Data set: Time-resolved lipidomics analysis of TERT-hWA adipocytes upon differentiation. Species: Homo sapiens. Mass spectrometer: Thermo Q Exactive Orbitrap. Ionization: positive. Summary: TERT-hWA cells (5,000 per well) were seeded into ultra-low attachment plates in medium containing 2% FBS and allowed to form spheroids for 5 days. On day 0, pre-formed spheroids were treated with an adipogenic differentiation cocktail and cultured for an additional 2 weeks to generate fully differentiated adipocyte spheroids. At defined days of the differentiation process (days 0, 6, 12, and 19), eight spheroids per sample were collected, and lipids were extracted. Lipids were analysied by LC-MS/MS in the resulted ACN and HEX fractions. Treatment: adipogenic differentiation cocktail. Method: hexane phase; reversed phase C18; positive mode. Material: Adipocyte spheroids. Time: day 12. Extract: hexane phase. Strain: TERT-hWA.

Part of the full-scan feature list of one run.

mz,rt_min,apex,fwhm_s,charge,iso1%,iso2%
372.2748,0.95,5.1e4,11,-,-,-
274.1652,0.95,4.8e4,22,-,-,-
286.1651,0.95,4.4e4,19,-,-,-
337.2341,0.95,4.1e4,11,-,-,-
306.1915,0.95,4.0e4,11,-,-,-
321.2043,0.95,3.4e4,22,-,-,-
374.0634,0.99,3.7e5,11,-,-,-
300.2171,0.99,2.7e5,11,-,-,-
376.0604,0.99,1.3e5,11,-,-,-
304.1764,0.99,1.3e5,13,-,-,-
300.2538,0.99,1.1e5,16,-,-,-
332.2435,0.99,1.1e5,11,-,-,-
272.1859,0.99,1.0e5,21,-,-,-
299.1832,0.99,7.5e4,8,-,-,-
284.2222,0.99,7.2e4,13,-,-,-
320.2072,0.99,7.0e4,13,-,-,-
304.2123,0.99,6.9e4,32,-,-,-
344.2436,0.99,6.8e4,11,-,-,-
270.2068,0.99,6.7e4,13,-,-,-
302.2330,0.99,6.6e4,32,-,-,-
344.2799,0.99,6.4e4,13,-,-,-
376.2337,0.99,6.3e4,13,-,-,-
330.2641,0.99,6.3e4,13,-,-,-
332.2069,0.99,6.2e4,27,-,-,-
298.2379,0.99,5.9e4,27,-,-,-
350.2179,0.99,5.6e4,21,-,-,-
374.2179,0.99,5.5e4,16,-,-,-
342.2642,0.99,5.0e4,8,-,-,-
338.2327,0.99,4.8e4,21,-,-,-
280.2486,0.99,4.1e4,27,-,-,-
362.2172,0.99,3.5e4,45,-,-,-
271.1540,0.99,3.4e4,32,-,-,-
393.2864,0.99,2.8e4,174,-,-,-
313.1632,0.99,2.7e4,16,-,-,-
375.3374,1.04,3.9e5,16,-,-,-
266.2330,1.04,2.1e5,13,-,-,-
331.0025,1.04,1.6e5,11,-,-,-
343.2957,1.04,1.4e5,16,-,-,-
256.1909,1.04,1.1e5,11,-,-,-
290.2845,1.04,1.1e5,11,-,-,-
271.1892,1.04,1.0e5,19,-,-,-
311.1853,1.04,9.1e4,24,-,-,-
346.2229,1.04,7.5e4,16,-,-,-
286.2017,1.04,6.8e4,48,-,-,-
272.2587,1.04,6.7e4,11,-,-,-
288.2537,1.04,5.4e4,21,-,-,-
321.2427,1.04,5.3e4,19,-,-,-
253.1437,1.04,5.2e4,22,-,-,-
250.2097,1.04,4.7e4,11,-,-,-
360.2383,1.04,4.5e4,35,-,-,-
263.2010,1.04,3.3e4,14,-,-,-
285.3349,1.04,2.8e4,48,-,-,-
326.2690,1.04,2.6e4,43,-,-,-
271.2271,1.04,2.6e4,171,-,-,-
513.4202,1.04,2.5e4,24,-,-,-
301.1648,1.08,9.5e4,11,-,-,-
250.8042,1.08,5.2e4,24,-,-,-
310.7598,1.08,4.2e4,24,-,-,-
306.7658,1.08,4.0e4,27,-,-,-
259.2060,1.08,4.0e4,40,-,-,-
424.6806,1.08,3.8e4,24,-,-,-
426.6777,1.08,3.6e4,21,-,-,-
332.3316,1.08,3.5e4,43,-,-,-
442.6503,1.08,3.5e4,24,-,-,-
291.8308,1.08,3.4e4,29,-,-,-
366.7216,1.08,3.4e4,24,-,-,-
289.8338,1.08,3.1e4,24,-,-,-
276.1446,1.08,3.1e4,22,-,-,-
402.7643,1.08,2.6e4,53,-,-,-
628.5005,1.08,2.1e4,37,-,-,-
324.7353,1.12,7.2e4,32,-,-,-
382.6941,1.12,6.5e4,27,-,-,-
308.7628,1.12,6.4e4,32,-,-,-
340.7937,1.12,5.9e4,80,-,-,-
322.7383,1.12,5.3e4,35,-,-,-
384.6911,1.12,4.7e4,29,-,-,-
326.7323,1.12,4.7e4,29,-,-,-
398.7525,1.12,4.7e4,53,-,-,-
297.1695,1.12,4.6e4,22,-,-,-
380.6972,1.12,3.8e4,22,-,-,-
456.7114,1.12,3.7e4,37,-,-,-
440.6531,1.12,3.5e4,27,-,-,-
396.7557,1.12,3.3e4,53,-,-,-
284.8497,1.12,3.2e4,120,-,-,-
267.9179,1.12,3.1e4,96,-,-,-
252.8012,1.12,2.8e4,24,-,-,-
482.6396,1.12,2.5e4,13,-,-,-
307.8032,1.12,2.5e4,24,-,-,-
268.7735,1.12,2.2e4,19,-,-,-
498.6118,1.12,2.1e4,16,-,-,-
386.6884,1.12,2.1e4,21,-,-,-
342.7904,1.12,2.0e4,27,-,-,-
524.6258,1.12,1.8e4,16,-,-,-
342.8087,1.12,1.7e4,48,-,-,-
309.1691,1.12,1.7e4,11,-,-,-
376.2700,1.17,1.1e5,19,-,-,-
282.8351,1.17,6.3e4,243,-,-,-
266.7766,1.17,4.1e4,35,-,-,-
326.2330,1.17,4.0e4,53,-,-,-
316.7769,1.17,3.7e4,40,-,-,-
348.7525,1.17,2.8e4,61,-,-,-
466.6673,1.17,2.6e4,37,-,-,-
454.7143,1.17,2.5e4,50,-,-,-
484.6364,1.17,2.2e4,21,-,-,-
406.7113,1.17,2.1e4,53,-,-,-
516.6678,1.17,1.8e4,21,-,-,-
468.6642,1.17,1.8e4,27,-,-,-
410.7055,1.17,1.7e4,24,-,-,-
342.2279,1.22,2.1e5,11,-,-,-
369.1914,1.22,2.1e5,8,-,-,-
328.1336,1.22,1.9e5,11,-,-,-
351.2493,1.22,1.6e5,8,-,-,-
269.1751,1.22,1.1e5,11,-,-,-
314.2329,1.22,1.0e5,16,-,-,-
400.2700,1.22,9.3e4,27,2,36,-
256.8211,1.22,6.6e4,48,-,-,-
279.1958,1.22,4.2e4,22,-,-,-
408.7082,1.22,3.2e4,50,-,-,-
558.5676,1.22,2.3e4,16,-,-,-
462.1477,1.22,2.2e4,40,-,-,-
328.7294,1.22,1.8e4,11,-,-,-
560.5652,1.22,1.6e4,13,-,-,-
370.2594,1.26,1.3e5,16,1,23,-
316.2487,1.26,8.1e4,48,-,-,-
315.1362,1.26,6.0e4,16,-,-,-
314.7798,1.26,5.7e4,48,-,-,-
307.2481,1.26,4.3e4,21,-,-,-
312.7827,1.26,3.5e4,48,-,-,-
732.5478,1.26,3.1e4,16,-,-,-
286.9492,1.26,2.7e4,115,-,-,-
268.1397,1.26,1.5e4,19,-,-,-
300.2173,1.30,2.4e5,13,1,18,-
283.1908,1.30,1.4e5,11,-,-,-
328.2486,1.30,1.2e5,13,-,-,-
251.1283,1.30,6.8e4,11,-,-,-
402.2858,1.30,6.6e4,13,-,-,-
306.2644,1.30,5.9e4,16,-,-,-
296.1861,1.30,3.8e4,16,-,-,-
422.7696,1.30,2.1e4,112,-,-,-
348.1405,1.30,2.1e4,142,-,-,-
358.2596,1.30,2.0e4,27,-,-,-
404.2652,1.30,1.9e4,24,-,-,-
464.6703,1.30,1.8e4,29,-,-,-
323.2222,1.35,2.3e5,8,-,-,-
368.2801,1.35,2.0e5,13,1,19,-
382.3168,1.35,1.4e5,8,-,-,-
253.1801,1.35,1.2e5,13,-,-,-
316.2123,1.35,1.2e5,13,-,-,-
299.1759,1.35,7.2e4,16,-,-,-
368.2436,1.35,4.9e4,13,-,-,-
265.1803,1.35,4.3e4,16,-,-,-
350.2181,1.35,2.4e4,21,-,-,-
374.7357,1.35,2.2e4,34,-,-,-
324.2018,1.35,1.6e4,34,-,-,-
370.7415,1.35,1.5e4,18,-,-,-
325.1625,1.39,3.9e5,8,-,-,-
356.2436,1.39,2.7e5,13,-,-,-
334.2229,1.39,1.0e5,13,-,-,-
362.2539,1.39,5.9e4,13,-,-,-
364.3060,1.39,2.6e4,42,-,-,-
416.3016,1.39,2.0e4,18,-,-,-
352.2852,1.39,1.5e4,32,-,-,-
395.8143,1.39,1.5e4,13,-,-,-
318.7918,1.39,1.4e4,18,-,-,-
370.2020,1.44,1.6e5,16,1,27,-
325.1439,1.44,1.3e5,10,-,-,-
280.8381,1.44,9.1e4,287,-,-,-
290.7937,1.44,4.6e4,72,-,-,-
316.2851,1.44,3.3e4,53,-,-,-
287.2007,1.44,3.2e4,16,-,-,-
342.1703,1.44,2.3e4,13,-,-,-
374.7662,1.44,2.0e4,66,-,-,-
365.8158,1.44,1.7e4,48,-,-,-
491.3101,1.44,1.5e4,26,-,-,-
378.3008,1.48,1.7e5,8,-,-,-
350.2693,1.48,1.5e5,10,-,-,-
266.2119,1.48,1.3e5,10,-,-,-
364.2851,1.48,1.1e5,10,-,-,-
308.2224,1.48,1.0e5,10,-,-,-
386.2910,1.48,6.4e4,16,-,-,-
336.2537,1.48,4.9e4,8,-,-,-
273.8615,1.48,4.8e4,115,-,-,-
302.1542,1.48,4.2e4,10,-,-,-
292.7909,1.48,2.8e4,66,-,-,-
292.1504,1.48,2.7e4,157,-,-,-
285.2061,1.48,2.1e4,32,-,-,-
346.2955,1.48,2.0e4,58,-,-,-
324.8085,1.48,2.0e4,101,-,-,-
432.6947,1.48,1.7e4,29,-,-,-
537.1673,1.48,1.7e4,26,-,-,-
280.1911,1.48,1.7e4,26,-,-,-
390.3225,1.48,1.4e4,18,-,-,-
274.8085,1.48,1.3e4,18,-,-,-
535.3360,1.48,1.2e4,16,-,-,-
339.2171,1.52,3.4e5,10,-,-,-
384.2750,1.52,3.0e5,18,1,24,-
337.2013,1.52,1.5e5,10,-,-,-
388.2124,1.52,1.2e5,10,-,-,-
345.1469,1.52,9.2e4,8,-,-,-
366.2645,1.52,5.4e4,10,-,-,-
